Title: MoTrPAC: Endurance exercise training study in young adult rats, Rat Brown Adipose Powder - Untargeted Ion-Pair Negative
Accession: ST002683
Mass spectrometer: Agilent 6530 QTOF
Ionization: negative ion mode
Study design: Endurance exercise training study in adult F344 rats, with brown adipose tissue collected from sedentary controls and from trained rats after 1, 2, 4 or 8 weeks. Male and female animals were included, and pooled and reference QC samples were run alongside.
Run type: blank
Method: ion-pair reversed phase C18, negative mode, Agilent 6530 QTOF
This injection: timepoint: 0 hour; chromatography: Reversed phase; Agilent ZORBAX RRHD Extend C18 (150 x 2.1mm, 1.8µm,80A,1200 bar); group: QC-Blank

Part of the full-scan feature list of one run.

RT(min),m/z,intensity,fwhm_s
13.62,915.056,1.3e3,6
13.64,774.044,2.5e3,12
13.64,730.044,2.5e3,24
13.64,866.062,1.5e3,29
13.64,985.007,1.4e3,7
13.66,728.040,3.5e3,49
13.66,853.050,3.1e3,45
13.66,734.051,2.6e3,10
13.66,780.051,2.4e3,26
13.66,529.010,2.2e3,11
13.66,832.055,2.1e3,14
13.66,439.001,2.1e3,14
13.66,816.052,1.9e3,18
13.66,468.991,1.8e3,17
13.66,467.000,1.7e3,7
13.66,864.066,1.5e3,30
13.67,738.047,3.3e3,41
13.67,583.012,3.2e3,10
13.67,758.046,3.0e3,37
13.67,660.043,2.7e3,4
13.67,726.044,2.6e3,38
13.67,656.038,2.5e3,21
13.67,754.044,2.5e3,9
13.67,790.052,2.5e3,45
13.67,515.009,2.4e3,13
13.67,827.048,2.2e3,18
13.67,616.027,2.2e3,13
13.67,954.254,2.0e3,29
13.67,854.066,1.9e3,23
13.67,870.069,1.8e3,14
13.67,876.070,1.6e3,19
13.67,846.055,1.5e3,14
13.67,496.999,1.3e3,7
13.67,890.062,1.3e3,10
13.69,359.185,3.6e3,4
13.69,617.015,3.5e3,17
13.69,783.060,3.4e3,25
13.69,754.052,2.6e3,51
13.69,430.292,2.4e3,6
13.69,792.046,2.4e3,28
